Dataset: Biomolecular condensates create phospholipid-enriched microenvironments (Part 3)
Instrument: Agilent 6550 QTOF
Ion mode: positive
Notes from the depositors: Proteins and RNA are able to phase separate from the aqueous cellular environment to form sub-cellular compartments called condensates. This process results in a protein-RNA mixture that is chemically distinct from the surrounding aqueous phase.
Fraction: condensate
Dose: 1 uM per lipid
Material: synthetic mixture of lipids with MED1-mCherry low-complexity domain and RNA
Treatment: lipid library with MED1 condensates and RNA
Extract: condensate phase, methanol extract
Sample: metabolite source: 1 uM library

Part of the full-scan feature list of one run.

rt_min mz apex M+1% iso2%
1.89 89.034 2.9e4 - -
1.89 329.096 2.8e4 - -
1.89 688.520 2.5e4 - -
1.89 272.187 2.0e4 - -
1.89 775.591 1.7e4 - -
1.89 236.097 1.2e4 - -
1.91 255.159 3.8e4 - -
1.91 371.075 1.7e4 - -
1.91 109.100 1.5e4 - -
1.91 211.169 1.4e4 - -
1.91 338.233 1.4e4 - -
1.92 492.389 1.8e4 - -
1.92 329.238 1.3e4 - -
1.94 321.129 4.4e4 - -
1.94 149.023 4.3e4 - -
1.94 285.242 2.5e4 - -
1.94 223.168 1.7e4 - -
1.94 278.181 1.6e4 - -
1.94 265.181 1.6e4 - -
1.94 370.224 1.6e4 - -
1.94 287.224 1.4e4 - -
1.94 209.187 1.2e4 - -
1.94 289.247 1.1e4 - -
1.94 235.169 1.1e4 - -
1.94 241.144 1.1e4 - -
1.94 232.118 1.1e4 - -
1.94 259.193 1.1e4 - -
1.96 321.315 4.6e4 27 -
1.96 353.233 3.2e4 - -
1.96 213.149 2.4e4 - -
1.96 291.265 2.4e4 - -
1.96 263.234 2.3e4 - -
1.96 213.184 2.2e4 - -
1.96 327.289 2.2e4 - -
1.96 271.226 2.2e4 - -
1.96 311.294 2.1e4 - -
1.96 267.195 1.9e4 - -
1.96 287.193 1.8e4 - -
1.96 217.107 1.8e4 - -
1.96 243.159 1.8e4 - -
1.96 277.249 1.8e4 - -
1.96 229.143 1.7e4 - -
1.96 161.096 1.7e4 - -
1.96 257.213 1.6e4 - -
1.96 259.157 1.6e4 - -
1.96 327.254 1.6e4 - -
1.96 314.272 1.5e4 - -
1.96 339.289 1.5e4 - -
1.96 155.070 1.5e4 - -
1.96 199.169 1.5e4 - -
1.96 167.106 1.4e4 - -
1.96 329.271 1.4e4 - -
1.96 197.153 1.3e4 - -
1.96 256.263 1.3e4 - -
1.96 255.125 1.3e4 - -
1.96 363.362 1.3e4 - -
1.96 328.287 1.3e4 - -
1.96 197.118 1.3e4 - -
1.96 215.127 1.3e4 - -
1.96 342.304 1.2e4 - -
1.96 219.103 1.2e4 - -
1.96 335.231 1.2e4 - -
1.96 629.152 1.2e4 - -
1.96 256.160 1.2e4 - -
1.96 232.155 1.2e4 - -
1.96 153.091 1.1e4 - -
1.96 238.179 1.1e4 - -
1.96 137.096 1.1e4 - -
1.96 242.180 1.0e4 - -
1.96 327.078 1.0e4 - -
1.96 369.256 1.0e4 - -
1.96 332.243 1.0e4 - -
1.97 165.054 4.0e4 - -
1.97 269.211 3.7e4 - -
1.97 227.198 3.6e4 - -
1.97 269.247 3.6e4 - -
1.97 227.164 3.4e4 - -
1.97 241.215 3.3e4 - -
1.97 335.330 3.2e4 - -
1.97 241.182 3.2e4 - -
1.97 391.284 3.1e4 - -
1.97 255.231 3.1e4 - -
1.97 173.083 3.0e4 - -
1.97 371.315 3.0e4 - -
1.97 283.226 2.9e4 - -
1.97 273.171 2.7e4 - -
1.97 283.263 2.7e4 - -
1.97 195.137 2.3e4 - -
1.97 260.183 2.3e4 - -
1.97 239.156 2.3e4 - -
1.97 271.191 2.3e4 - -
1.97 279.160 2.2e4 - -
1.97 285.207 2.1e4 - -
1.97 313.157 2.1e4 - -
1.97 299.223 1.8e4 - -
1.97 328.212 1.7e4 - -
1.97 203.105 1.7e4 - -
1.97 349.346 1.7e4 - -
1.97 183.101 1.7e4 - -
1.97 246.171 1.6e4 - -
1.97 171.137 1.6e4 - -
1.97 266.176 1.6e4 - -
1.97 199.133 1.6e4 - -
1.97 267.159 1.6e4 - -
1.97 95.085 1.6e4 - -
1.97 211.132 1.6e4 - -
1.97 121.051 1.6e4 - -
1.97 267.230 1.6e4 - -
1.97 421.335 1.6e4 - -
1.97 181.122 1.6e4 - -
1.97 253.179 1.5e4 - -
1.97 111.044 1.5e4 - -
1.97 372.316 1.4e4 - -
1.97 123.080 1.4e4 - -
1.97 344.275 1.4e4 - -
1.97 169.086 1.4e4 - -
1.97 286.239 1.3e4 - -
1.97 220.142 1.3e4 - -
1.97 225.184 1.3e4 - -
1.97 265.214 1.3e4 - -
1.97 357.295 1.3e4 - -
1.97 243.196 1.3e4 - -
1.97 249.221 1.3e4 - -
1.97 165.090 1.3e4 - -
1.97 302.239 1.2e4 - -
1.97 256.194 1.2e4 - -
1.97 370.333 1.2e4 - -
1.97 684.562 1.2e4 - -
1.97 353.340 1.2e4 - -
1.97 309.279 1.2e4 - -
1.97 369.302 1.1e4 - -
1.97 195.102 1.1e4 - -
1.97 269.139 1.1e4 - -
1.97 240.196 1.1e4 - -
1.97 261.242 1.1e4 - -
1.97 374.290 1.1e4 - -
1.97 360.274 1.1e4 - -
1.97 191.104 1.0e4 - -
1.97 706.453 1.0e4 - -
1.97 356.318 1.0e4 - -
1.97 372.239 9.7e3 - -
1.97 388.306 9.0e3 - -
1.99 354.229 4.7e4 - -
1.99 255.194 3.2e4 - -
1.99 311.256 2.6e4 - -
1.99 313.237 2.3e4 - -
1.99 325.273 2.2e4 - -
1.99 149.059 2.1e4 - -
1.99 309.171 2.0e4 - -
1.99 323.186 2.0e4 - -
1.99 370.259 2.0e4 - -
1.99 343.284 1.9e4 - -
1.99 267.123 1.9e4 - -
1.99 236.128 1.9e4 - -
1.99 355.320 1.8e4 - -
1.99 355.286 1.6e4 - -
1.99 258.207 1.6e4 - -
1.99 279.231 1.6e4 - -
1.99 89.070 1.6e4 - -
1.99 325.309 1.5e4 - -
1.99 301.239 1.5e4 - -
1.99 300.256 1.5e4 - -
1.99 330.264 1.4e4 - -
1.99 285.134 1.4e4 - -
1.99 274.202 1.3e4 - -
1.99 281.209 1.3e4 - -
1.99 127.050 1.3e4 - -
1.99 275.163 1.2e4 - -
1.99 301.207 1.1e4 - -
1.99 283.188 1.1e4 - -
1.99 305.270 1.1e4 - -
1.99 270.170 1.1e4 - -
1.99 201.111 1.0e4 - -
1.99 427.377 1.0e4 - -
1.99 181.158 9.6e3 - -
1.99 385.327 9.4e3 - -
2.01 297.278 2.5e4 - -
2.01 257.175 2.1e4 - -
2.01 383.983 1.6e4 - -
2.01 585.430 1.6e4 - -
2.01 307.201 1.5e4 - -
2.01 227.128 1.1e4 - -
2.01 569.436 1.1e4 - -
2.02 230.175 4.1e4 - -
2.02 341.270 1.7e4 - -
2.02 354.286 1.4e4 - -
2.02 353.305 1.4e4 - -
2.02 239.199 1.3e4 - -
2.02 179.106 1.1e4 - -
2.02 397.368 1.1e4 - -
2.02 254.141 1.1e4 - -
2.02 298.278 1.0e4 - -
2.02 367.320 9.7e3 - -
2.02 402.322 8.0e3 - -
2.04 148.060 1.9e4 - -
2.04 367.991 1.4e4 - -
2.04 214.121 1.1e4 - -
2.04 414.286 9.4e3 - -
2.06 312.190 3.6e4 - -
2.06 207.065 2.8e4 - -
2.06 342.226 1.8e4 - -
2.06 346.010 1.6e4 - -
2.06 369.336 1.4e4 - -
2.06 634.452 1.1e4 - -
2.07 276.195 4.2e4 - -
2.07 312.211 2.9e4 - -
2.07 536.416 1.8e4 - -
2.07 262.105 9.2e3 - -
2.09 341.305 2.5e4 - -
2.09 832.636 2.4e4 53 -
2.09 794.635 1.9e4 - -
2.09 327.255 1.5e4 - -
2.09 642.515 1.3e4 - -
2.09 383.352 1.3e4 - -
2.09 186.113 1.3e4 - -
2.09 935.644 1.2e4 - -
2.09 308.283 1.2e4 - -
2.09 205.085 8.5e3 - -
2.09 221.149 8.2e3 - -
2.11 218.103 3.0e4 - -
2.11 322.295 1.2e4 - -
2.11 250.131 1.1e4 - -
2.11 604.472 1.0e4 - -
2.11 411.375 9.0e3 - -
2.11 367.357 9.0e3 - -
2.12 732.547 1.2e4 - -
2.12 166.097 1.0e4 - -
2.12 729.591 9.4e3 - -
2.14 818.623 8.2e3 - -
2.14 810.559 7.4e3 - -
2.14 389.973 7.2e3 - -
2.16 191.099 9.9e3 - -
2.16 229.184 8.3e3 - -
2.17 600.468 1.6e4 - -
2.17 331.283 1.2e4 - -
2.17 376.341 9.5e3 - -
2.17 385.331 8.4e3 - -
2.17 411.384 8.4e3 - -
2.17 395.388 8.2e3 - -
2.17 413.361 6.8e3 - -
2.17 439.415 6.6e3 - -
2.19 220.169 4.3e4 - -
2.19 904.693 4.3e4 59 17
2.19 359.316 1.8e4 - -
2.19 686.542 1.3e4 - -
2.19 700.557 1.2e4 - -
2.19 202.107 9.6e3 - -
2.19 155.078 8.2e3 - -
2.19 307.261 7.5e3 - -
2.19 252.239 7.4e3 - -
2.19 672.526 6.6e3 - -
2.19 412.414 6.3e3 - -
2.21 230.117 8.8e3 - -
2.21 660.512 7.2e3 - -
2.21 496.507 6.7e3 - -
2.21 586.436 6.5e3 - -
2.22 224.165 1.8e4 - -
2.22 678.479 1.0e4 - -
2.22 369.252 8.1e3 - -
2.22 344.210 7.9e3 - -
2.22 355.257 7.4e3 - -
2.22 232.158 7.0e3 - -
2.24 461.363 1.2e4 - -
2.25 122.096 2.3e4 - -
2.25 113.035 8.7e3 - -
2.25 614.572 6.1e3 - -
2.25 392.287 5.7e3 - -
2.27 263.228 1.6e4 - -
2.27 125.070 8.4e3 - -
2.27 220.140 8.2e3 - -
2.27 383.257 6.2e3 - -
2.29 791.590 1.9e4 - -
2.29 158.082 1.1e4 - -
2.29 580.442 1.0e4 - -
2.29 174.076 9.4e3 - -
2.29 229.179 7.4e3 - -
2.29 230.140 6.3e3 - -
2.29 188.091 5.8e3 - -
2.31 173.056 1.8e4 - -
2.31 313.983 1.4e4 - -
2.31 35.058 1.1e4 - -
2.31 730.567 9.8e3 - -
2.31 64.015 8.3e3 - -
2.31 268.014 7.6e3 - -
2.31 158.094 7.6e3 - -
2.31 402.408 7.1e3 - -
2.31 217.082 6.6e3 - -
2.32 222.148 2.1e4 - -
2.32 644.495 1.4e4 - -
2.32 152.107 1.2e4 - -
2.32 374.377 1.2e4 - -
2.32 233.190 9.6e3 - -
2.32 141.065 8.8e3 - -
2.32 190.105 8.3e3 - -
2.32 235.130 5.8e3 - -
2.34 318.315 2.8e4 - -
2.34 346.346 1.7e4 - -
2.34 372.348 1.7e4 - -
2.34 876.660 1.7e4 - -
2.34 550.628 1.2e4 - -
2.34 308.197 1.0e4 - -
2.34 745.581 6.9e3 - -
2.34 269.177 6.3e3 - -
2.35 304.299 4.6e4 23 -
2.35 234.185 2.4e4 - -
2.35 543.146 1.6e4 - -
2.35 522.167 1.2e4 - -
2.35 507.148 9.9e3 - -
2.37 740.543 4.4e4 39 -
2.37 738.528 3.5e4 43 -
2.37 778.560 1.6e4 49 -
2.37 723.515 1.5e4 - -
2.37 675.425 1.4e4 - -
2.37 538.445 1.3e4 - -
2.37 344.321 1.1e4 - -
2.37 360.321 1.0e4 - -
2.37 488.177 7.8e3 - -
2.39 749.533 3.5e4 52 -
2.39 589.519 3.4e4 44 -
2.39 747.519 2.2e4 43 -
2.39 797.531 1.8e4 49 -
2.39 721.504 1.7e4 - -
2.39 771.515 1.6e4 - -
2.39 591.533 1.5e4 - -
2.39 439.379 1.4e4 - -
2.39 752.543 1.2e4 - -
2.39 761.536 1.2e4 - -
2.39 643.408 1.0e4 - -
2.39 540.536 9.0e3 - -
2.39 877.664 8.8e3 - -
2.39 769.499 8.3e3 - -
2.40 290.284 4.4e4 - -
2.40 521.164 4.4e4 - -
2.40 168.011 3.9e4 - -
2.40 519.488 2.1e4 - -
2.40 419.256 1.9e4 - -
2.40 517.472 1.8e4 - -
2.40 530.224 1.5e4 - -
2.40 744.579 1.4e4 - -
2.40 531.488 1.4e4 - -
2.40 735.520 1.3e4 71 -
2.40 480.512 1.3e4 - -
2.40 547.475 1.2e4 - -
2.40 512.503 1.2e4 - -
2.40 288.265 1.2e4 - -
2.40 561.491 9.3e3 - -
2.40 362.305 8.2e3 - -
2.42 317.057 4.5e4 - -
2.42 196.169 4.1e4 - -
2.42 313.273 3.7e4 - -
2.42 326.378 3.3e4 - -
2.42 502.193 3.1e4 - -
2.42 208.135 2.9e4 - -
2.42 503.457 2.8e4 33 -
2.42 568.457 2.2e4 - -
2.42 452.482 1.8e4 - -
2.42 540.428 1.7e4 - -
2.42 210.116 1.7e4 - -
2.42 505.472 1.4e4 - -
2.42 361.360 1.3e4 - -
2.42 332.293 1.3e4 - -
2.42 346.309 1.1e4 - -
2.42 573.303 1.0e4 - -
2.42 745.501 1.0e4 - -
2.42 569.449 9.9e3 - -
2.42 348.290 8.6e3 - -
2.42 306.278 8.4e3 - -
2.42 617.550 7.9e3 - -
2.42 351.324 7.9e3 - -
2.44 360.362 4.5e4 - -
2.44 396.419 3.0e4 - -
2.44 424.450 2.1e4 - -
2.44 320.258 1.5e4 - -
2.44 306.243 1.5e4 - -
2.44 223.119 1.5e4 - -
2.44 264.233 1.4e4 - -
2.44 318.279 1.4e4 - -
2.44 260.236 1.2e4 - -
2.44 292.265 1.1e4 - -
2.44 278.249 1.0e4 - -
2.44 343.276 1.0e4 - -
2.45 368.388 3.9e4 - -
2.45 288.181 2.2e4 - -
2.45 180.088 1.9e4 - -
2.45 290.248 1.7e4 - -
2.45 236.201 1.6e4 - -
2.45 304.263 1.6e4 - -
2.47 192.175 4.1e4 - -
2.47 292.226 3.6e4 - -
2.49 276.231 2.1e4 - -
2.49 271.189 1.4e4 - -
2.50 163.076 3.3e4 - -
2.50 256.264 3.0e4 - -
2.50 948.719 2.8e4 61 -
2.50 262.215 2.5e4 - -
2.50 264.196 2.5e4 - -
2.52 219.138 4.7e4 - -
2.52 331.054 3.8e4 - -
2.54 368.255 2.9e4 - -
2.54 214.181 2.6e4 - -
